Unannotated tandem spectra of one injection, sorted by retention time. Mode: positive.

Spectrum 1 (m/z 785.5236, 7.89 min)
large (>20%): [141.0220 159.0331 177.0431 217.0753 279.1111 361.2040 379.2164 481.2820]
medium (5-20%): [195.0551 380.2187]

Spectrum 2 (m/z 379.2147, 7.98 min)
large (>20%): [257.0787 313.1426 335.1251]
medium (5-20%): [81.0695 229.0858 258.0798 270.1304 271.0968 319.1497 377.1206]

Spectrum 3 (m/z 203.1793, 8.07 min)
large (>20%): [105.0704 109.1002 133.1021 147.1180 161.1358 203.1815]
medium (5-20%): [81.0708 106.0707 119.0865 150.0294]

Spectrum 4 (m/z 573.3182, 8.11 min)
large (>20%): [125.0555 243.1701 345.2395 346.2427]
medium (5-20%): [81.0300 183.0985 244.1807 349.1422 419.1314 570.2321]

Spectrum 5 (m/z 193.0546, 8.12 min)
large (>20%): [152.0312 161.0343 170.0405 173.0460 179.0495]
medium (5-20%): [133.9571 135.0439 167.0883 187.0624 190.0671]

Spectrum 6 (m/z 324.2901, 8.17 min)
large (>20%): [213.0571 239.0679 255.0664 259.0982 271.0953 281.0785 285.1121 297.1109 307.2659 324.2928]

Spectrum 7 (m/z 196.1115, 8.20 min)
large (>20%): [107.0860 131.0002 149.0126 152.0283 161.0336 170.0387 179.0457 182.0501 193.0601]
medium (5-20%): [134.0179]

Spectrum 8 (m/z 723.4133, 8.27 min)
large (>20%): [120.0805 222.2215 723.4119]
medium (5-20%): [180.1744 220.1168 223.2261 256.1313 277.2260 282.1103 570.2607]

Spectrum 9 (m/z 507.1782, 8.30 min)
large (>20%): [265.0834 507.1809]
medium (5-20%): [251.0704 266.0885 281.0781 299.0869]
small (<5%): [165.0258 193.0807 252.0727 282.0760]

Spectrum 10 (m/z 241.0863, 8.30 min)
large (>20%): [131.0514 159.0462 175.0400 189.0558 201.0584 213.0544 215.0717 241.0877]
medium (5-20%): [145.0653 185.0579]

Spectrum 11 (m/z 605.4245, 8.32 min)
large (>20%): [605.4254]
medium (5-20%): [345.2400 349.1422 365.1365 505.1635]
small (<5%): [243.1706 346.2463 350.1469 366.1406 506.1703]

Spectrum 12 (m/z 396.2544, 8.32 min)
large (>20%): [121.0274 166.0503 396.2541]
medium (5-20%): [150.0557 161.1344 163.1468 167.0517 234.1134 328.1942]
small (<5%): [329.2017]

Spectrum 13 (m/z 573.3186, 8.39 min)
large (>20%): [345.2415 346.2421 351.1195]
medium (5-20%): [125.0586 243.1747 329.1395 349.1400 352.1303 571.2187 571.3060]

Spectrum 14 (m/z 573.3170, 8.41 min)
large (>20%): [345.2403 346.2464 351.1214]
medium (5-20%): [125.0569 203.0709 243.1700 347.2434 349.1443 352.1234 571.2997]

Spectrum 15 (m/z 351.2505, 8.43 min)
large (>20%): [349.1397 351.2527]
medium (5-20%): [179.0363 293.1390 295.1267 349.0518]
small (<5%): [81.0691 160.1185 199.9550 343.1477]

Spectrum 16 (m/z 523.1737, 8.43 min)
large (>20%): [133.0660 265.0846 266.0880 281.0801 412.1940 521.3420 523.1736]
medium (5-20%): [256.0737 282.0833 358.1627]

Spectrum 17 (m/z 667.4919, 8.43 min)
large (>20%): [345.2417 346.2486]
medium (5-20%): [95.0843 125.0530 243.1712 288.0886 343.2229 348.2404 349.1383 351.2603]

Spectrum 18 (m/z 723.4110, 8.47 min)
large (>20%): [120.0809 222.2214 723.4108]
medium (5-20%): [223.2240 236.1044 277.2227 282.1099 309.1207 395.2664 570.2491]

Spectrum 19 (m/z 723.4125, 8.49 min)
large (>20%): [120.0811 222.2218 257.2184 348.0693 389.1199 465.3025 483.3720 554.2185 721.5195 723.4124]

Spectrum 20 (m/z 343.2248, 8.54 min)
large (>20%): [343.2261]
medium (5-20%): [125.0571 207.0988]
small (<5%): [81.0314 81.0693 203.1795 213.1880 233.1256 243.1693 341.1226]

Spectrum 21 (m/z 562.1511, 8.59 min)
large (>20%): [534.1530 562.1536]
medium (5-20%): [95.0855 182.9763 302.2384 339.2405 448.0833 477.2397 502.1267 535.1590]

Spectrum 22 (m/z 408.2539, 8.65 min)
large (>20%): [121.0276 180.0640 187.0764 246.1136 408.2542]
medium (5-20%): [86.0235 152.0723 173.0949 247.1136 335.1633]

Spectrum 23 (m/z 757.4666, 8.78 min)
large (>20%): [377.2681 381.2073 403.1885 404.1919]
medium (5-20%): [378.2678 379.2626 382.2094 409.1856 577.3198]
small (<5%): [325.1426]

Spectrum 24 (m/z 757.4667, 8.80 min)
large (>20%): [377.2675 379.2609 403.1896 404.1929]
medium (5-20%): [378.2713 380.2671 381.2087 405.1993]
small (<5%): [337.2064 501.2901]

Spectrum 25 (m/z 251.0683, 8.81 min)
large (>20%): [195.0634 220.1128 228.0896 234.1287 235.1316 248.1439 251.0692]
medium (5-20%): [123.0467 157.1069 181.0860]

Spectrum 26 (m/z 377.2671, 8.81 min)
large (>20%): [325.1441 339.1604 377.2684]
medium (5-20%): [151.0436 205.1941 229.0504 255.1198 257.0774 283.1344 313.1439]

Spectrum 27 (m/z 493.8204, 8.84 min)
large (>20%): [493.8201]
medium (5-20%): [265.0837]
small (<5%): [250.1605 252.1736 266.0844 267.0978 367.2395 394.7665 423.2787 479.8157]

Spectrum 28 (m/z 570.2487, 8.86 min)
large (>20%): [326.1379 354.1332 570.2487]
medium (5-20%): [256.0613 258.0760 283.0836 286.0700 345.2417 355.1357 502.1823]

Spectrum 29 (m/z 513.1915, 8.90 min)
large (>20%): [245.0805 252.0721 259.0411 260.0439 281.0783 411.1243 510.2641 510.3192 513.1913]
medium (5-20%): [511.2924]

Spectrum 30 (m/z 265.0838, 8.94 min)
large (>20%): [159.0347 177.0466 265.0861]
medium (5-20%): [81.0338 137.0588 137.1301 182.0477 184.1108 200.0579 251.0235]

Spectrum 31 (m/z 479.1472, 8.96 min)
large (>20%): [220.1120 235.1318 250.1603 251.0698]
medium (5-20%): [169.1237 234.1259 251.1592 316.2060 422.1774 477.3277]

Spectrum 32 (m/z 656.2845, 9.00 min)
large (>20%): [229.0853 310.1080 338.1015 339.1044 554.2199 555.2172 654.2772 656.2812]
medium (5-20%): [311.1110 336.0854]

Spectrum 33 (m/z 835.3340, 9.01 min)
large (>20%): [213.0539 547.2347 607.2579 608.2571 609.2687 835.3343]
medium (5-20%): [447.2196 475.2164 575.2269 803.3037]

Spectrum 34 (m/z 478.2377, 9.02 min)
large (>20%): [250.1565 251.0690 299.0612]
medium (5-20%): [190.9982 223.0635 229.0881 252.0698 269.0753 475.3427 478.2322]

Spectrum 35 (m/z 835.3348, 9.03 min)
large (>20%): [213.0547 547.2360 607.2562 608.2605 835.3365]
medium (5-20%): [447.2156 475.2119 535.2385 576.2322 609.2576]

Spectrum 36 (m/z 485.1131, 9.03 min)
large (>20%): [259.0985 485.1148]
medium (5-20%): [107.0868 175.0423 229.0848 230.0880 283.1229 375.1668 483.2389 483.3520]

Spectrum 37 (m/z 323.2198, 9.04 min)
large (>20%): [323.2206]
medium (5-20%): [239.0711 281.0766]
small (<5%): [147.1180 203.0321 211.0771 229.0495 241.0521 271.0947 297.1260]

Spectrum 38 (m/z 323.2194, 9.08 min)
large (>20%): [281.0800 282.0787 297.1147 323.2225]
medium (5-20%): [213.0595 239.0725 241.0510 259.0938 299.0977 321.2510]

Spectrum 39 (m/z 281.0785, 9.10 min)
large (>20%): [281.0759]
medium (5-20%): [134.8364 163.1121 187.0438 199.0275 218.0576 223.0931 242.1487 249.0722 259.0949]

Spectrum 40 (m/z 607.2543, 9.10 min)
large (>20%): [345.2376 349.1402 350.1453 547.2388 607.2543]
medium (5-20%): [346.2433 446.2112 474.1960 475.2140 605.2719]

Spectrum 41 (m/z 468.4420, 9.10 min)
large (>20%): [183.0414 252.1773 339.2922 368.3521 468.4435]
medium (5-20%): [196.1132 197.1163 311.2903 340.2932 413.2347]

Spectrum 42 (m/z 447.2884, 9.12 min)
large (>20%): [181.0865 183.0415 343.2245 445.2958]
medium (5-20%): [93.0708 95.0870 125.0552 155.0107 161.1291 344.2296]

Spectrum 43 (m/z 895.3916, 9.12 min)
large (>20%): [579.2576 611.2862 621.2687 622.2715 653.2968 654.2982 655.2972 895.3958]
medium (5-20%): [583.2953 612.2904]

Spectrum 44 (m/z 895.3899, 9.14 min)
large (>20%): [575.2680 611.2856 621.2706 649.2942 653.2977 654.2990 895.3848]
medium (5-20%): [523.2693 551.2634 579.2643]

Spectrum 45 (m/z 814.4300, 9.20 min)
large (>20%): [313.1420 366.1693 403.1884 434.2317 435.2310]
medium (5-20%): [186.0549 242.1166 367.1755 434.3037 437.1913]

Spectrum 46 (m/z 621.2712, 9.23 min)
large (>20%): [313.1422 621.2704]
medium (5-20%): [381.2050 433.2010 446.2114 519.2424 547.2347 549.2478 593.2775 594.2759]

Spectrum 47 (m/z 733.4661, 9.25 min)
large (>20%): [334.1183 335.1250 403.1884 404.1919]
medium (5-20%): [336.1296 349.1470 353.2683]
small (<5%): [313.2034 350.1442 731.4308]

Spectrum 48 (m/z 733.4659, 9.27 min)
large (>20%): [181.0860 334.1125 335.1256 336.1284 349.1409 403.1881 404.1921 473.2890 477.3355 731.4363]

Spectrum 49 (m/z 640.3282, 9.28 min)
large (>20%): [121.0282 166.0502 175.0385 203.0698 396.2517 397.2532 640.3235]
medium (5-20%): [150.0532 204.0741 328.1849]

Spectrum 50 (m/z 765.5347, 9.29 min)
large (>20%): [765.5331]
small (<5%): [229.0857 244.0750 254.1164 255.1186 260.1429 267.1135 434.1628 762.5675 763.4984]

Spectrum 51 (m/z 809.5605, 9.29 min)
large (>20%): [809.5566]
medium (5-20%): [259.0949 265.0836 335.2612 405.3397 423.3099]
small (<5%): [256.0634 276.2076 313.1456 551.5104]

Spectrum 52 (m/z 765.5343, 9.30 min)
large (>20%): [765.5302]
small (<5%): [175.0406 259.0970 298.1130 299.0831 360.2272 477.2454 487.2477 499.3450 762.3292]

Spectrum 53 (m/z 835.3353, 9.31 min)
large (>20%): [213.0545 475.2136 547.2333 575.2310 607.2565 608.2597 609.2650 803.3089 835.3389]
medium (5-20%): [531.2395]

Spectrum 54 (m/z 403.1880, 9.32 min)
large (>20%): [334.1176 335.1231 336.1303 403.1930]
medium (5-20%): [219.0708 243.0969 293.1190 319.0913 354.2020 361.2372]

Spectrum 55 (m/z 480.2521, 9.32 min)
large (>20%): [181.0870 196.1121 251.0678 252.1759 424.1909 477.3369]
medium (5-20%): [86.0954 253.1786 368.1254 480.2547]

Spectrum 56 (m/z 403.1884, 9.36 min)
large (>20%): [334.1178 335.1249 403.1907]
medium (5-20%): [293.1140 319.0938 336.1276]
small (<5%): [121.0998 263.0732 319.1384 353.1272]

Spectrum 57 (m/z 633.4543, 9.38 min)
large (>20%): [633.4539]
medium (5-20%): [403.1885 500.8276 501.3269]
small (<5%): [317.2022 335.1292 404.1909 501.8331 503.3297 503.8423]

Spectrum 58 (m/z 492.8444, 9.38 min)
large (>20%): [86.0959 265.0797 478.8456 479.3510]
medium (5-20%): [267.0968 299.1524 391.2649 422.2990 436.3017 491.3139]

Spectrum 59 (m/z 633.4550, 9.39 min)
large (>20%): [403.1871 633.4553]
medium (5-20%): [229.0819 334.1152 335.1252 404.1815 500.8340 501.3276]
small (<5%): [631.3265 631.4226]

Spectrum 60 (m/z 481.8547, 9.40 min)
large (>20%): [86.0959 251.0675 269.0785 479.3487]
medium (5-20%): [189.0565 229.0840 231.0790 252.0734 353.3032 471.2464]

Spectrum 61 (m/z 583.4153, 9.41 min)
large (>20%): [95.0862 121.1004 145.0975 183.1167 185.1309 209.1321 221.1426 283.2101 567.4495 583.4094]

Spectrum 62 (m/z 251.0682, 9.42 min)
large (>20%): [181.0875 195.0691 251.0684]
medium (5-20%): [137.9653 141.0559 145.0159 155.0746 163.1432 178.0867 239.0161]

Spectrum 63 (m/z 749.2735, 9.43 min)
large (>20%): [265.0832 507.1768 508.1828 749.2727]
medium (5-20%): [139.0685 189.0531 266.0853 339.2206 380.6880 551.2518]

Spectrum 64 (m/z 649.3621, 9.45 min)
large (>20%): [105.0335 254.1173 255.1210]
small (<5%): [106.0366 396.2517 649.3707]

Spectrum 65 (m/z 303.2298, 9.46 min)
large (>20%): [303.2332]
medium (5-20%): [133.0834 135.0815 203.1750 204.1786 245.1163 254.0605 279.1930 281.0727 285.8831]

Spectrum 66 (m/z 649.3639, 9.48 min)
large (>20%): [105.0335 254.1181 647.2623]
medium (5-20%): [106.0360 255.1206 403.1872 404.1877 646.3078]
small (<5%): [161.1332 649.3703]

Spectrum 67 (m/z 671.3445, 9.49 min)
large (>20%): [81.0296 203.1805 229.0900 276.0985 281.0770 345.2414 349.1441 671.3458]
medium (5-20%): [339.2185 669.4072]

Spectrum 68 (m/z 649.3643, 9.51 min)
large (>20%): [105.0334 254.1188]
medium (5-20%): [255.1229 396.2549 403.1933 647.2975]
small (<5%): [166.0504 189.0578 257.0771 325.2681]

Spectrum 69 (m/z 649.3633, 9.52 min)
large (>20%): [105.0335 254.1184 255.1210]
medium (5-20%): [396.2519]
small (<5%): [166.0479 649.3618]

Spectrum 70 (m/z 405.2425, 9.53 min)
large (>20%): [163.1505 189.0547 243.1025 255.1029 405.2420]
medium (5-20%): [131.0490 149.1340 190.0573 269.1179 295.1368]

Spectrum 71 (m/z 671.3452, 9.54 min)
large (>20%): [276.0997 427.2231 671.3441]
medium (5-20%): [277.1051 349.1438 425.1490 428.2287 493.2071 509.2018 668.2785]

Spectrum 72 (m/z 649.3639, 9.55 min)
large (>20%): [105.0334 254.1181 255.1207]
medium (5-20%): [396.2547]
small (<5%): [649.3600]

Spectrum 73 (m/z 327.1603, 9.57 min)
large (>20%): [325.2717 327.1609]
medium (5-20%): [239.0703 241.0487 253.0833 255.0674 271.0963 272.0987 285.1113 297.1111]

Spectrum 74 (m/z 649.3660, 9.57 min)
large (>20%): [105.0319 254.1181 255.1231 325.2715 338.1039]
medium (5-20%): [229.1006 310.1078 313.1400 324.0866 339.1096]

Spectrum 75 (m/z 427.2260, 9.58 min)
large (>20%): [177.1630 425.2850 427.2304]
medium (5-20%): [151.0775 163.1499 197.0800 203.1492 227.1809 301.2519 425.2122]

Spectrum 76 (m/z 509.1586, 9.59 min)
large (>20%): [251.0668 265.0794 281.0788]
medium (5-20%): [121.0297 208.8982 267.0968 269.0774 299.0868 507.1877 507.3105]

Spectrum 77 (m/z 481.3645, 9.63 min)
large (>20%): [251.0685 479.3518 481.3640]
medium (5-20%): [123.0419 161.1319 269.0768 353.3044 397.3004 479.2465]
small (<5%): [239.0796]

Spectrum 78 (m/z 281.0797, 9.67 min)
large (>20%): [98.1085 147.1192 150.1702 163.1481 167.1841 181.1588 208.2123 227.1396 256.0423 263.2355]

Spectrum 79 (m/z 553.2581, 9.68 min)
large (>20%): [553.2576]
small (<5%): [229.0977 253.0913 267.1724 310.1111 327.1666 415.3558 419.1788 550.4109 551.3582]

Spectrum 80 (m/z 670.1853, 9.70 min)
large (>20%): [345.2377 427.2256 592.1539 594.1529 652.1751 653.1783 654.1793 655.1793]
medium (5-20%): [522.1299 593.1608]

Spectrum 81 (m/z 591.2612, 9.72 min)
large (>20%): [591.2615]
medium (5-20%): [459.2477 473.2331 487.2481 488.2507 531.2391 532.2452]
small (<5%): [444.2302 445.2402 474.2429]

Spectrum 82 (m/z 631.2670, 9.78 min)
large (>20%): [175.0416 189.0549 213.0580 229.0878 255.0948 334.1264 335.1293 403.1858 405.2486 631.2707]

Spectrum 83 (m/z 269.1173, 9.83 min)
large (>20%): [131.0499 189.0542 269.1189]
medium (5-20%): [190.0575 199.0380 203.0695]
small (<5%): [128.0609 171.0480 213.0525 265.1164]

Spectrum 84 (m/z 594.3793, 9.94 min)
large (>20%): [295.1917 313.2076 331.2176 349.1426 551.4330 594.3805]
medium (5-20%): [229.0847 350.1428 591.2561 592.2707]

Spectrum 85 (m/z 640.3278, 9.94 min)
large (>20%): [121.0270 166.0499 203.0702 307.1508 396.2518 581.2393 637.3127 637.3856 638.3125 640.3238]

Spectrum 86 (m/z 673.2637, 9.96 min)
large (>20%): [349.1408 673.2674]
medium (5-20%): [229.0880 237.1121 259.0929 267.1155 345.2320 412.1053 671.2320 671.4480]

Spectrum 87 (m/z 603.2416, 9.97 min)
large (>20%): [227.0292 345.2391 487.2484 533.2553 603.2429]
medium (5-20%): [445.2374 459.2187 473.2332 474.2451 531.2465]

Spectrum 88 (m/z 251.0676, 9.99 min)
large (>20%): [251.0684]
medium (5-20%): [123.0393 129.9885 197.1215 198.0099 199.0202 209.0694 214.1224 227.9781 237.0937]

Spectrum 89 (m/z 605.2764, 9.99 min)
large (>20%): [349.1411 605.2738]
medium (5-20%): [227.0305 345.2417 473.2310 474.2424 487.2469 531.2415 533.2563 603.2391]

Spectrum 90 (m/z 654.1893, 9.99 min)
large (>20%): [494.1505 496.1554 594.1677 595.1724 596.1686 654.1915]
medium (5-20%): [492.1022 495.1562 506.1186 597.1716]

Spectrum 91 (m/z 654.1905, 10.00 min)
large (>20%): [494.1531 594.1698 595.1738 596.1682 654.1912]
medium (5-20%): [492.0983 495.1585 496.1496 506.1142 597.1716]

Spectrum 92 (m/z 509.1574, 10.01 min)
large (>20%): [251.0672 252.0756 269.0812 281.0805 282.0824 507.1809]
medium (5-20%): [267.1042 299.0788 507.2315 507.3245]

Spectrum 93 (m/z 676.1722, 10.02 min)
large (>20%): [600.1566 601.1681 602.1539 644.1434 676.1746]
medium (5-20%): [349.1424 417.2913 603.1558 617.1414 645.1479]

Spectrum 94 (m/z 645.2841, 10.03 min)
large (>20%): [265.0839 266.0854 291.0639 335.1302 417.3051 521.1623 577.2114 643.4052 645.2807]
medium (5-20%): [161.1346]

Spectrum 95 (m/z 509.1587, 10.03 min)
large (>20%): [251.0688 281.0804 299.0842 507.3556]
medium (5-20%): [252.0677 265.0869 269.0788 282.0873 496.3005 507.1749]

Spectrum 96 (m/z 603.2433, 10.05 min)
large (>20%): [227.0321 603.2462]
medium (5-20%): [81.0314 212.0418 228.0439 257.0440 345.2359 349.1425 601.4247]
small (<5%): [250.1530]

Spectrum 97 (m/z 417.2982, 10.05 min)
large (>20%): [371.2649 399.2865 417.2944]
medium (5-20%): [90.9737 129.0518 147.0833 163.1496 190.9987 213.0594 362.1044]

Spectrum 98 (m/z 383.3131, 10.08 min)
large (>20%): [383.3140]
medium (5-20%): [313.1438]
small (<5%): [123.0434 215.0340 229.0511 229.0883 257.0793 271.0964 314.1456 381.2058]

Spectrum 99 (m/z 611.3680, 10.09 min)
large (>20%): [608.2944 611.3699]
medium (5-20%): [166.0645 381.2906 467.3058 476.2495 534.2643 589.6394 597.3602 609.2875]

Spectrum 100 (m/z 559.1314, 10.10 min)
large (>20%): [559.1309]
small (<5%): [207.0306 223.0643 225.0431 301.0568 357.0731 373.0919 375.0997 556.2595 557.3779]

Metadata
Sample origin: Citrus sinensis
Instrument: maXis 4G
Preparation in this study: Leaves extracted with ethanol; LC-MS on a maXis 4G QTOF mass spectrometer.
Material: leaf
Method: maXis 4G LC-MS
Extract: ethanol
Title: UCR citrus survivor study orchard samples 2018
Keywords: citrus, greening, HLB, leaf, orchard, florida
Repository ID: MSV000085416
